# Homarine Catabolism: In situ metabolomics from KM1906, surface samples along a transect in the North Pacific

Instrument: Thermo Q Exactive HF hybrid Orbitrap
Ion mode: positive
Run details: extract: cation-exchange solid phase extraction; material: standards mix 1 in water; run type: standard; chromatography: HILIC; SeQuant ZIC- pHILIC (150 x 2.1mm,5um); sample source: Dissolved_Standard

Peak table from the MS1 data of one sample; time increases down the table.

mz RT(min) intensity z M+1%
183.161 13.41 2.7e4 - -
375.938 13.41 2.7e4 - -
229.144 13.41 2.6e4 - -
198.186 13.43 4.1e4 - -
236.917 13.43 3.3e4 - -
353.018 13.43 3.1e4 - -
103.087 13.44 3.5e4 - -
136.112 13.44 2.6e4 - -
216.160 13.44 2.4e4 - -
140.037 13.46 6.5e4 - -
152.972 13.46 2.9e4 - -
122.027 13.48 5.4e4 - -
240.143 13.48 3.2e4 - -
105.045 13.49 3.9e4 - -
382.877 13.49 2.9e4 - -
373.094 13.51 3.1e4 - -
124.040 13.51 3.1e4 - -
239.149 13.52 2.7e4 - -
207.006 13.54 9.2e4 - -
99.045 13.54 3.1e4 - -
357.099 13.54 2.8e4 - -
164.007 13.55 3.4e4 - -
469.939 13.55 2.6e4 - -
411.990 13.57 7.0e4 - -
101.108 13.57 4.2e4 - -
289.027 13.57 4.0e4 - -
339.015 13.57 3.3e4 - -
115.087 13.57 2.5e4 - -
305.001 13.58 1.2e5 - -
360.997 13.58 1.0e5 - -
267.046 13.58 8.3e4 - -
382.979 13.58 3.6e4 - -
113.071 13.58 2.5e4 - -
142.086 13.58 2.5e4 - -
112.062 13.61 7.7e4 - -
284.023 13.61 3.4e4 - -
120.056 13.61 3.2e4 - -
189.124 13.61 2.5e4 - -
140.986 13.63 5.1e4 - -
138.066 13.63 2.6e4 - -
138.055 13.64 3.2e4 - -
332.280 13.64 2.6e4 - -
138.092 13.64 2.5e4 - -
268.926 13.66 4.1e4 - -
166.087 13.66 3.5e4 - -
96.056 13.66 3.0e4 - -
111.067 13.66 2.6e4 - -
142.004 13.66 2.6e4 - -
63.058 13.67 3.3e4 - -
319.114 13.67 3.1e4 - -
89.035 13.67 3.0e4 - -
108.045 13.67 2.7e4 - -
140.975 13.69 7.3e4 - -
237.912 13.72 1.2e5 - -
118.993 13.72 7.2e4 - -
474.894 13.72 4.0e4 - -
160.019 13.72 3.4e4 - -
200.201 13.72 2.6e4 - -
165.091 13.72 2.6e4 - -
60.058 13.75 9.0e4 - -
358.922 13.75 3.3e4 - -
159.065 13.75 2.7e4 - -
380.903 13.75 2.4e4 - -
105.070 13.77 3.3e4 - -
342.947 13.77 3.0e4 - -
239.201 13.77 2.6e4 - -
308.942 13.78 3.1e4 - -
246.944 13.78 2.8e4 - -
173.117 13.78 2.4e4 - -
264.978 13.80 8.9e4 - -
214.991 13.80 5.2e4 - -
60.058 13.81 1.1e5 - -
252.946 13.81 3.4e4 - -
106.050 13.81 3.3e4 - -
286.960 13.83 9.7e4 - -
314.147 13.83 3.7e4 - -
220.082 13.83 3.3e4 - -
164.067 13.83 3.0e4 - -
180.102 13.83 2.8e4 - -
122.985 13.84 2.6e4 - -
204.027 13.86 1.0e5 - -
190.958 13.86 5.5e4 - -
228.098 13.86 2.9e4 - -
280.163 13.86 2.7e4 - -
136.043 13.86 2.5e4 - -
284.295 13.86 2.5e4 - -
193.009 13.88 7.4e4 - -
328.932 13.88 4.3e4 - -
164.092 13.88 2.8e4 - -
149.931 13.89 3.1e4 - -
117.960 13.89 2.7e4 - -
172.153 13.89 2.7e4 - -
209.190 13.91 2.6e4 - -
385.129 13.91 2.5e4 - -
276.898 13.92 3.9e4 - -
230.065 13.92 2.4e4 - -
227.184 13.94 3.2e4 - -
211.133 13.94 2.5e4 - -
183.175 13.96 2.9e4 - -
354.052 13.97 2.7e4 - -
136.112 13.97 2.4e4 - -
197.117 13.99 2.9e4 - -
293.098 13.99 2.5e4 - -
475.298 13.99 2.4e4 - -
213.160 14.00 2.5e4 - -
138.066 14.03 2.7e4 - -
137.983 14.05 7.4e4 - -
202.144 14.05 2.8e4 - -
373.951 14.05 2.5e4 - -
284.870 14.06 3.3e4 - -
113.060 14.06 2.8e4 - -
220.916 14.08 5.9e4 - -
183.965 14.08 4.8e4 - -
382.838 14.08 3.9e4 - -
366.864 14.08 3.2e4 - -
240.906 14.08 3.0e4 - -
179.064 14.08 2.7e4 - -
134.045 14.08 2.6e4 - -
60.058 14.09 9.9e4 - -
246.914 14.09 6.8e4 - -
167.992 14.09 5.9e4 - -
148.947 14.09 4.9e4 - -
262.051 14.09 4.8e4 - -
245.194 14.09 2.7e4 - -
257.933 14.11 3.9e4 - -
126.965 14.11 3.7e4 - -
147.931 14.11 3.5e4 - -
378.906 14.11 3.3e4 - -
126.067 14.11 3.1e4 - -
156.102 14.11 3.0e4 - -
368.098 14.11 2.6e4 - -
201.149 14.11 2.5e4 - -
613.160 14.13 5.0e4 - -
133.028 14.13 4.2e4 - -
324.077 14.13 2.6e4 - -
149.133 14.14 2.6e4 - -
60.058 14.16 8.7e4 - -
136.076 14.16 2.4e4 - -
284.197 14.17 3.1e4 - -
300.928 14.17 2.4e4 - -
252.977 14.19 3.4e4 - -
111.045 14.19 3.1e4 - -
492.325 14.20 6.3e4 - -
373.951 14.22 2.6e4 - -
246.967 14.23 9.2e4 - -
162.009 14.23 5.5e4 - -
520.356 14.23 3.9e4 - -
150.979 14.25 1.0e5 - -
268.949 14.25 7.5e4 - -
192.006 14.25 5.4e4 - -
122.985 14.25 4.2e4 - -
310.921 14.25 3.3e4 - -
210.016 14.25 3.2e4 - -
137.096 14.25 3.0e4 - -
120.024 14.25 2.7e4 - -
280.163 14.25 2.7e4 - -
355.369 14.25 2.7e4 - -
204.123 14.25 2.4e4 - -
186.017 14.26 6.4e4 - -
196.980 14.26 4.4e4 - -
165.164 14.26 2.8e4 - -
119.086 14.26 2.4e4 - -
85.052 14.28 6.9e4 - -
96.056 14.28 6.9e4 - -
69.045 14.28 6.2e4 - -
120.056 14.28 5.7e4 - -
174.998 14.28 4.1e4 - -
73.066 14.28 2.5e4 - -
212.954 14.30 1.0e5 - -
133.061 14.30 2.9e4 - -
420.878 14.30 2.9e4 - -
208.118 14.30 2.8e4 - -
108.045 14.30 2.8e4 - -
127.051 14.30 2.7e4 - -
97.051 14.30 2.4e4 - -
84.056 14.31 3.3e4 - -
272.143 14.31 3.3e4 - -
122.060 14.31 2.4e4 - -
134.045 14.33 3.2e4 - -
216.025 14.33 2.6e4 - -
146.081 14.33 2.5e4 - -
166.087 14.34 2.6e4 - -
111.067 14.36 2.9e4 - -
229.144 14.36 2.5e4 - -
195.123 14.37 4.3e4 - -
108.081 14.37 2.8e4 - -
125.091 14.37 2.7e4 - -
229.180 14.37 2.6e4 - -
191.180 14.37 2.5e4 - -
149.014 14.37 2.4e4 - -
60.058 14.39 9.0e4 - -
317.042 14.39 4.4e4 - -
151.148 14.39 2.5e4 - -
292.134 14.39 2.5e4 - -
140.975 14.40 3.0e4 - -
96.081 14.40 2.8e4 - -
191.164 14.40 2.5e4 - -
241.180 14.42 3.4e4 - -
147.978 14.42 2.6e4 - -
195.175 14.43 2.5e4 - -
164.092 14.47 2.9e4 - -
273.120 14.48 3.1e4 - -
116.082 14.48 2.8e4 - -
111.117 14.48 2.5e4 - -
400.148 14.51 4.5e4 - -
261.121 14.51 3.8e4 - -
224.996 14.51 2.9e4 - -
60.058 14.53 1.0e5 - -
203.014 14.53 7.5e4 - -
112.076 14.53 2.8e4 - -
124.040 14.53 2.8e4 - -
240.970 14.54 3.1e4 - -
192.050 14.54 2.4e4 - -
152.071 14.57 2.7e4 - -
150.113 14.57 2.5e4 - -
111.044 14.57 2.4e4 - -
162.022 14.59 5.5e4 - -
138.092 14.59 2.6e4 - -
115.087 14.60 2.6e4 - -
156.102 14.60 2.4e4 - -
310.972 14.62 5.4e4 - -
277.991 14.62 3.6e4 - -
312.968 14.62 3.1e4 - -
146.118 14.62 3.1e4 - -
324.077 14.63 2.7e4 - -
149.133 14.63 2.6e4 - -
158.097 14.65 4.3e4 - -
263.975 14.65 4.2e4 - -
87.045 14.65 3.2e4 - -
397.916 14.65 3.1e4 - -
261.979 14.66 8.9e4 - -
275.995 14.66 8.1e4 - -
244.953 14.66 2.5e4 - -
288.990 14.68 6.0e4 - -
113.097 14.69 2.4e4 - -
120.024 14.71 2.9e4 - -
151.148 14.71 2.9e4 - -
290.986 14.71 2.5e4 - -
239.128 14.73 3.8e4 - -
277.129 14.73 3.1e4 - -
258.969 14.73 2.8e4 - -
102.056 14.73 2.8e4 - -
382.877 14.73 2.7e4 - -
245.194 14.73 2.6e4 - -
195.175 14.73 2.4e4 - -
250.051 14.74 3.1e4 - -
340.349 14.74 3.0e4 - -
228.098 14.74 2.7e4 - -
216.196 14.74 2.6e4 - -
60.058 14.76 1.2e5 - -
143.071 14.76 2.5e4 - -
339.265 14.77 4.8e4 - -
286.849 14.77 3.4e4 - -
280.163 14.77 2.7e4 - -
213.073 14.79 7.3e4 - -
383.400 14.79 4.1e4 - -
316.285 14.79 4.1e4 - -
193.159 14.79 3.6e4 - -
360.181 14.79 3.5e4 - -
202.144 14.79 2.9e4 - -
103.087 14.79 2.9e4 - -
152.071 14.79 2.9e4 - -
257.211 14.79 2.9e4 - -
322.911 14.79 2.8e4 - -
209.190 14.80 3.9e4 - -
170.118 14.80 3.1e4 - -
225.221 14.80 2.8e4 - -
121.029 14.80 2.7e4 - -
229.144 14.80 2.6e4 - -
183.010 14.80 2.6e4 - -
144.066 14.80 2.6e4 - -
229.180 14.80 2.5e4 - -
230.065 14.82 3.3e4 - -
93.041 14.82 3.1e4 - -
313.984 14.82 2.9e4 - -
211.133 14.82 2.7e4 - -
173.118 14.82 2.7e4 - -
136.112 14.82 2.5e4 - -
209.154 14.83 4.6e4 - -
224.946 14.83 3.3e4 - -
285.243 14.83 2.8e4 - -
325.311 14.83 2.4e4 - -
234.134 14.85 4.3e4 - -
284.099 14.85 3.9e4 - -
211.096 14.85 3.7e4 - -
239.201 14.85 3.2e4 - -
520.356 14.85 3.0e4 - -
113.054 14.85 3.0e4 - -
208.021 14.86 3.1e4 - -
382.130 14.86 3.0e4 - -
60.058 14.88 1.0e5 - -
208.128 14.88 2.8e4 - -
199.054 14.88 2.7e4 - -
160.097 14.89 3.4e4 - -
187.133 14.89 3.3e4 - -
267.232 14.89 2.7e4 - -
178.058 14.89 2.7e4 - -
197.079 14.89 2.6e4 - -
112.076 14.89 2.4e4 - -
60.082 14.91 9.1e4 - -
137.046 14.91 2.8e4 - -
191.164 14.91 2.5e4 - -
230.248 14.92 3.4e4 - -
116.082 14.92 3.3e4 - -
106.050 14.92 2.5e4 - -
371.327 14.92 2.5e4 - -
170.154 14.92 2.4e4 - -
180.102 14.94 3.5e4 - -
288.254 14.94 3.4e4 - -
299.295 14.94 2.9e4 - -
165.164 14.94 2.5e4 - -
85.052 14.94 2.4e4 - -
104.384 14.95 4.1e4 - -
151.148 14.95 3.6e4 - -
425.045 14.95 3.4e4 - -
183.018 14.95 3.0e4 - -
355.369 14.95 2.8e4 - -
179.064 14.95 2.7e4 - -
159.066 14.97 3.8e4 - -
536.166 14.97 3.1e4 - -
295.264 14.97 2.9e4 - -
164.921 14.97 2.9e4 - -
96.056 14.97 2.9e4 - -
204.123 14.98 3.2e4 - -
119.086 14.98 2.5e4 - -
199.043 15.00 9.2e4 - -
221.025 15.00 3.9e4 - -
227.260 15.00 3.5e4 - -
216.160 15.00 2.9e4 - -
183.010 15.00 2.9e4 - -
108.081 15.00 2.8e4 - -
150.113 15.00 2.7e4 - -
84.056 15.00 2.7e4 - -
300.290 15.00 2.6e4 - -
278.904 15.00 2.5e4 - -
285.243 15.00 2.4e4 - -
60.058 15.01 1.1e5 - -
236.998 15.01 7.2e4 - -
106.114 15.01 5.6e4 - -
139.050 15.01 3.9e4 - -
269.108 15.01 3.5e4 - -
128.107 15.01 3.1e4 - -
125.091 15.01 3.0e4 - -
113.097 15.01 2.9e4 - -
148.114 15.03 4.0e4 - -
137.096 15.03 3.7e4 - -
126.067 15.03 3.5e4 - -
182.085 15.03 3.2e4 - -
93.045 15.03 3.0e4 - -
340.349 15.03 2.9e4 - -
149.931 15.03 2.7e4 - -
112.076 15.03 2.6e4 - -
228.098 15.03 2.5e4 - -
152.071 15.05 2.9e4 - -
166.087 15.05 2.8e4 - -
283.227 15.05 2.7e4 - -
136.076 15.05 2.6e4 - -
103.832 15.06 4.6e4 - -
104.384 15.06 4.1e4 - -
89.035 15.06 3.7e4 - -
198.149 15.06 3.0e4 - -
191.180 15.06 2.4e4 - -
106.112 15.08 8.8e4 - -
281.248 15.08 3.9e4 - -
98.061 15.08 3.1e4 - -
200.201 15.08 2.8e4 - -
158.081 15.08 2.6e4 - -
172.153 15.08 2.6e4 - -
188.128 15.09 4.0e4 - -
88.051 15.09 3.8e4 - -
284.295 15.09 3.4e4 - -
213.160 15.09 3.0e4 - -
73.066 15.09 2.9e4 - -
240.069 15.09 2.5e4 - -
311.295 15.11 4.2e4 - -
148.040 15.11 4.0e4 - -
193.159 15.11 3.2e4 - -
419.316 15.11 3.1e4 - -
140.082 15.11 2.9e4 - -
146.081 15.11 2.4e4 - -
277.129 15.12 4.1e4 - -
188.032 15.12 3.3e4 - -
368.098 15.12 3.2e4 - -
163.148 15.12 3.2e4 - -
142.996 15.12 3.1e4 - -
138.055 15.12 2.9e4 - -
164.137 15.12 2.9e4 - -
110.061 15.12 2.7e4 - -
272.143 15.12 2.7e4 - -
122.060 15.12 2.6e4 - -
83.086 15.14 3.3e4 - -
236.916 15.14 3.2e4 - -
243.207 15.14 3.1e4 - -
111.117 15.14 2.8e4 - -
231.969 15.14 2.8e4 - -
227.212 15.14 2.6e4 - -
133.975 15.14 2.5e4 - -
142.123 15.15 3.8e4 - -
261.121 15.17 3.5e4 - -
165.091 15.17 2.6e4 - -
